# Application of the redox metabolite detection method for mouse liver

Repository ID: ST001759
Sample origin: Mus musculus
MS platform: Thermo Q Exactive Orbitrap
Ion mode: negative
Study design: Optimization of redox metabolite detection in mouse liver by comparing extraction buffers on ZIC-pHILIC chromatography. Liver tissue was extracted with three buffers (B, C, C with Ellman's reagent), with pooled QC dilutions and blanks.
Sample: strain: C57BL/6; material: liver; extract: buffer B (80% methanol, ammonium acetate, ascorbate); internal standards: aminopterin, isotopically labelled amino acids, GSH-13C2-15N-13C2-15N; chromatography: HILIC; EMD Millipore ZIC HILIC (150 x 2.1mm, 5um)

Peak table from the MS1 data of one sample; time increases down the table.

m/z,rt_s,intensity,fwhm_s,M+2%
265.164,124,2.1e4,4,-
236.079,124,2.1e4,7,-
233.191,124,2.0e4,6,-
628.328,125,9.8e4,16,-
476.279,125,7.6e4,13,-
171.131,125,5.9e4,6,-
438.272,125,5.0e4,16,-
463.284,125,4.8e4,16,-
100.040,125,3.9e4,10,-
238.128,125,3.5e4,4,-
116.035,125,2.9e4,7,-
173.083,125,2.9e4,12,-
252.073,125,2.6e4,13,-
292.192,125,2.3e4,7,-
239.129,125,2.2e4,6,-
245.105,125,2.1e4,7,-
571.346,125,2.1e4,6,-
243.015,125,2.1e4,4,-
433.237,127,9.1e4,14,-
501.323,127,7.9e4,13,-
169.087,127,5.9e4,39,-
316.042,127,4.0e4,7,-
431.218,127,3.9e4,13,-
313.057,127,3.9e4,5,-
207.139,127,3.6e4,33,-
217.073,127,3.5e4,6,-
167.108,127,3.0e4,9,-
203.058,127,3.0e4,13,-
607.346,127,2.1e4,10,-
256.084,127,2.0e4,4,-
471.313,128,5.9e4,14,-
294.179,128,5.5e4,8,-
153.092,128,4.5e4,79,-
450.263,128,4.4e4,12,-
570.343,128,4.3e4,15,-
163.113,128,4.2e4,73,-
464.278,128,3.7e4,15,-
459.251,128,3.1e4,12,-
477.282,128,3.0e4,9,-
146.072,128,3.0e4,10,-
407.221,128,3.0e4,10,-
221.182,128,2.7e4,3,-
468.250,128,2.7e4,13,-
229.073,128,2.6e4,6,-
243.103,128,2.6e4,6,-
228.052,128,2.5e4,3,-
179.046,128,2.4e4,16,-
295.265,128,2.3e4,4,-
249.171,128,2.2e4,4,-
412.118,130,1.4e5,7,40
122.036,130,1.2e5,69,-
494.326,130,1.1e5,13,-
554.312,130,9.2e4,15,-
149.010,130,7.2e4,10,-
166.041,130,6.5e4,10,-
167.038,130,5.5e4,12,-
457.236,130,4.0e4,15,-
795.564,130,3.8e4,21,-
209.118,130,3.6e4,10,-
152.047,130,3.4e4,9,-
125.900,130,2.9e4,6,-
166.023,130,2.8e4,16,-
125.061,130,2.8e4,10,-
154.051,130,2.6e4,9,-
222.088,130,2.4e4,6,-
404.762,130,2.1e4,3,-
154.943,131,6.5e4,112,-
285.025,131,4.1e4,9,-
578.311,131,3.9e4,12,-
125.024,131,3.5e4,34,-
140.072,131,3.5e4,18,-
103.040,131,3.3e4,12,-
201.114,131,3.1e4,13,-
247.084,131,2.9e4,15,-
250.064,131,2.7e4,9,-
116.025,131,2.7e4,13,-
115.004,131,2.7e4,10,-
121.052,131,2.6e4,6,-
97.030,131,2.5e4,6,-
238.036,131,2.2e4,7,-
236.174,131,2.1e4,3,-
647.346,132,2.2e4,13,-
200.129,133,7.3e4,9,-
151.077,133,5.0e4,24,-
239.048,133,4.3e4,6,-
183.968,133,4.1e4,18,-
127.040,133,3.8e4,13,-
116.035,133,3.0e4,12,-
160.062,133,2.9e4,6,-
277.156,133,2.8e4,10,-
132.057,133,2.8e4,7,-
219.089,133,2.5e4,6,-
294.135,133,2.5e4,7,-
236.079,133,2.1e4,4,-
99.045,134,3.9e4,129,-
347.062,134,3.9e4,12,-
489.323,134,3.8e4,17,-
297.171,134,3.5e4,12,-
149.995,134,3.4e4,39,-
270.062,134,3.4e4,8,-
211.098,134,3.4e4,12,-
221.119,134,3.3e4,10,-
163.077,134,3.2e4,10,-
404.762,134,3.0e4,4,-
133.041,134,3.0e4,16,-
153.067,134,2.9e4,19,-
130.051,134,2.3e4,9,-
243.124,134,2.1e4,3,-
239.140,136,5.7e4,92,-
117.056,136,3.8e4,24,-
181.062,136,3.2e4,7,-
233.076,136,3.0e4,7,-
236.105,136,2.9e4,39,-
226.181,136,2.5e4,4,-
181.087,136,2.5e4,12,-
243.089,136,2.3e4,13,-
258.099,136,2.3e4,3,-
233.068,136,2.2e4,13,-
320.151,136,2.1e4,4,-
487.307,137,8.1e4,18,-
141.092,137,6.8e4,45,-
113.061,137,4.8e4,69,-
183.103,137,4.6e4,49,-
259.046,137,4.3e4,9,-
145.051,137,3.9e4,13,-
178.062,137,3.6e4,51,-
125.900,137,3.4e4,9,-
164.047,137,2.9e4,12,-
288.620,137,2.8e4,11,-
103.999,137,2.7e4,9,-
431.230,137,2.3e4,7,-
242.160,137,2.3e4,6,-
341.281,137,2.1e4,7,-
186.114,139,1.1e5,9,-
169.124,139,8.1e4,27,-
473.328,139,5.2e4,15,-
127.077,139,5.0e4,157,-
246.992,139,4.8e4,9,-
169.098,139,4.1e4,81,-
166.062,139,3.7e4,45,-
199.134,139,3.7e4,12,-
152.047,139,3.7e4,39,-
371.067,139,3.7e4,4,-
113.036,139,3.5e4,24,-
137.025,139,3.4e4,30,-
159.103,139,3.2e4,31,-
244.986,139,3.0e4,18,-
225.008,139,2.9e4,10,-
112.004,139,2.8e4,12,-
125.097,139,2.7e4,13,-
213.113,140,5.6e4,12,-
460.331,140,4.0e4,28,-
194.057,140,3.6e4,12,-
229.036,140,3.5e4,6,-
119.025,140,3.3e4,10,-
143.916,140,3.2e4,10,-
173.082,140,3.0e4,10,-
262.057,140,3.0e4,7,-
252.080,140,3.0e4,7,-
156.941,140,2.9e4,40,-
90.010,140,2.7e4,9,-
331.000,140,2.7e4,15,-
72.993,140,2.6e4,15,-
124.052,140,2.2e4,6,-
236.125,140,2.0e4,7,-
268.156,141,2.1e4,7,-
228.051,142,8.4e4,9,-
243.171,142,6.6e4,9,-
214.036,142,5.9e4,9,-
188.039,142,5.5e4,4,-
170.028,142,5.3e4,25,-
228.161,142,3.8e4,9,-
94.005,142,3.4e4,30,-
145.087,142,2.9e4,7,-
143.035,142,2.7e4,13,-
262.153,142,2.5e4,18,-
141.031,142,2.4e4,10,-
182.989,142,2.4e4,10,-
223.134,142,2.3e4,10,-
249.171,142,2.0e4,6,-
649.362,143,2.0e4,9,-
216.051,143,1.1e5,9,-
156.030,143,6.2e4,10,-
145.123,143,5.0e4,147,-
154.015,143,3.7e4,61,-
264.018,143,3.5e4,5,-
162.067,143,3.0e4,30,-
96.985,143,3.0e4,13,-
225.150,143,2.9e4,6,-
834.532,143,2.6e4,12,-
185.047,143,2.2e4,24,-
263.140,143,2.2e4,4,-
292.192,143,2.1e4,15,-
221.155,143,2.1e4,6,-
187.025,145,8.1e4,6,-
365.234,145,5.9e4,9,-
391.604,145,5.6e4,6,-
212.020,145,5.4e4,9,-
333.047,145,4.6e4,6,-
329.668,145,3.7e4,6,-
768.553,145,3.5e4,10,-
182.010,145,3.5e4,28,-
355.089,145,3.3e4,12,-
180.990,145,3.1e4,64,-
211.134,145,3.0e4,18,-
153.031,145,3.0e4,7,-
347.223,145,2.8e4,6,-
243.088,145,2.7e4,6,-
896.603,145,2.7e4,9,-
256.084,145,2.2e4,4,-
228.124,145,2.2e4,3,-
167.108,145,2.1e4,7,-
149.061,146,1.3e5,7,-
229.156,146,1.1e5,6,-
344.036,146,7.3e4,6,-
297.111,146,5.7e4,5,-
182.046,146,5.6e4,15,-
303.036,146,5.1e4,5,-
213.964,146,5.0e4,9,-
407.281,146,4.4e4,4,-
398.138,146,3.6e4,6,-
345.207,146,3.3e4,4,-
103.999,146,2.9e4,7,-
226.036,146,2.8e4,5,-
873.676,146,2.8e4,30,-
514.673,146,2.6e4,6,-
120.020,146,2.4e4,12,-
513.665,146,2.4e4,3,-
141.056,146,2.3e4,10,-
473.146,146,2.2e4,6,-
298.057,146,2.2e4,4,-
241.036,147,5.3e4,8,-
384.597,147,4.6e4,3,-
170.083,148,6.1e4,9,-
199.098,148,4.6e4,70,-
293.052,148,4.1e4,10,-
342.568,148,3.4e4,4,-
180.034,148,3.3e4,15,-
132.020,148,3.0e4,28,-
108.020,148,2.8e4,33,-
247.084,148,2.6e4,7,-
229.073,148,2.5e4,7,-
181.062,148,2.5e4,33,-
114.056,148,2.5e4,7,-
379.213,148,2.3e4,6,-
269.212,148,2.3e4,4,-
242.105,148,2.2e4,7,-
377.589,149,5.1e4,6,-
164.047,149,4.5e4,9,-
208.073,149,4.2e4,57,-
94.993,149,3.5e4,9,-
160.052,149,3.5e4,28,-
194.057,149,3.4e4,16,-
155.036,149,3.1e4,9,-
303.233,149,2.8e4,6,-
92.025,149,2.7e4,21,-
130.041,149,2.7e4,25,-
219.089,149,2.5e4,10,-
97.030,149,2.2e4,6,-
121.052,151,3.7e4,9,-
175.063,151,3.5e4,22,-
82.030,151,2.8e4,9,-
86.025,151,2.6e4,13,-
179.057,151,2.4e4,13,-
132.057,152,3.2e4,18,-
96.985,152,2.4e4,6,-
212.057,152,2.2e4,7,-
222.027,153,8.4e4,7,-
115.004,153,3.4e4,24,-
192.078,153,3.0e4,9,-
273.062,153,2.8e4,12,-
96.970,153,2.6e4,7,-
257.104,153,2.5e4,6,-
233.104,153,2.0e4,3,-
171.012,155,1.3e5,12,-
135.045,155,6.2e4,188,-
173.082,155,3.8e4,39,-
187.062,155,3.6e4,31,-
116.035,155,3.3e4,18,-
127.040,155,3.0e4,70,-
165.031,155,2.8e4,27,-
247.084,155,2.8e4,4,-
146.073,155,2.6e4,12,-
157.051,155,2.5e4,7,-
201.078,155,2.4e4,31,-
191.108,155,2.2e4,13,-
145.077,156,1.1e5,22,-
160.062,156,4.9e4,10,-
130.087,156,4.6e4,22,-
125.900,156,3.4e4,6,-
112.004,156,3.1e4,31,-
153.031,159,4.1e4,22,-
111.938,159,2.9e4,12,-
119.062,159,2.4e4,13,-
140.072,159,2.4e4,10,-
153.067,159,2.1e4,16,-
275.041,161,1.1e5,13,-
192.067,161,5.4e4,21,-
159.030,161,3.2e4,18,-
152.983,161,2.9e4,7,-
179.046,161,2.1e4,6,-
323.062,161,2.0e4,19,-
194.906,162,4.0e4,15,-
229.036,162,3.7e4,12,-
143.035,162,3.4e4,21,-
149.001,162,3.3e4,10,-
223.134,162,2.9e4,3,-
125.097,162,2.4e4,10,-
238.036,162,2.4e4,10,-
234.158,162,2.4e4,6,-
131.071,164,9.2e4,28,-
245.030,164,7.5e4,12,-
258.062,164,3.8e4,18,-
96.970,164,3.0e4,7,-
241.073,164,2.5e4,12,-
215.093,164,2.5e4,9,-
261.025,164,2.4e4,13,-
183.078,164,2.2e4,6,-
892.576,164,2.1e4,9,-
81.046,164,2.0e4,12,-
307.265,164,2.0e4,12,-
214.036,165,5.8e4,13,-
151.077,165,3.3e4,30,-
226.036,167,3.4e4,15,-
141.031,167,2.6e4,19,-
111.938,167,2.4e4,6,-
236.048,167,2.4e4,10,-
305.052,167,2.3e4,16,-
255.032,167,2.2e4,5,-
251.165,167,2.1e4,4,-
267.144,167,2.0e4,10,-
92.022,168,4.1e4,179,-
699.501,168,2.4e4,9,-
191.108,168,2.4e4,9,-
150.067,170,3.4e4,10,-
194.057,170,2.9e4,32,-
125.900,170,2.3e4,6,-
86.025,170,2.3e4,15,-
265.164,170,2.1e4,10,-
225.150,170,2.1e4,9,-
72.970,170,2.0e4,12,-
254.698,171,6.1e4,4,-
297.098,171,4.1e4,20,-
155.072,171,3.5e4,69,-
113.036,171,3.0e4,9,-
213.143,171,2.9e4,30,-
293.151,171,2.4e4,15,-
221.082,171,2.1e4,3,-
98.001,173,1.1e5,15,-
233.030,173,8.3e4,18,-
186.041,173,3.5e4,23,-
165.997,173,3.5e4,9,-
119.025,173,2.9e4,10,-
227.140,173,2.6e4,9,-
109.029,173,2.6e4,10,-
221.155,173,2.2e4,4,-
221.118,173,2.1e4,11,-
428.112,174,1.2e5,30,-
430.109,174,3.3e4,25,-
199.134,174,2.8e4,8,-
231.089,174,2.2e4,6,-
153.992,174,2.1e4,7,-
105.056,174,2.1e4,18,-
211.134,174,2.1e4,10,-
398.102,176,1.3e5,21,33
188.093,176,1.2e5,18,-
296.617,176,9.6e4,31,-
159.067,176,3.1e4,32,-
117.929,176,2.6e4,39,-
154.051,176,2.5e4,21,-
180.034,176,2.4e4,6,-
127.051,176,2.4e4,14,-
377.588,176,2.3e4,6,-
249.171,176,2.2e4,14,-
178.051,177,8.7e4,17,-
190.036,177,4.0e4,11,-
172.025,177,3.3e4,15,-
397.227,177,2.1e4,14,-
480.310,177,2.1e4,8,-
190.054,179,1.3e5,17,-
156.067,179,5.8e4,20,-
157.021,179,5.3e4,9,-
125.024,179,4.1e4,33,-
157.009,179,4.0e4,6,-
273.025,179,3.8e4,13,-
125.900,179,3.4e4,12,-
156.941,179,2.5e4,18,-
291.036,179,2.4e4,15,-
162.093,179,2.4e4,6,-
232.925,179,2.1e4,8,-
429.116,180,2.6e4,26,-
228.010,180,6.2e4,12,-
319.140,180,3.8e4,20,-
144.030,180,3.6e4,20,-
184.968,180,3.2e4,44,-
201.113,180,3.2e4,36,-
92.025,180,2.9e4,14,-
116.025,180,2.3e4,9,-
94.005,180,2.2e4,6,-
221.155,180,2.1e4,6,-
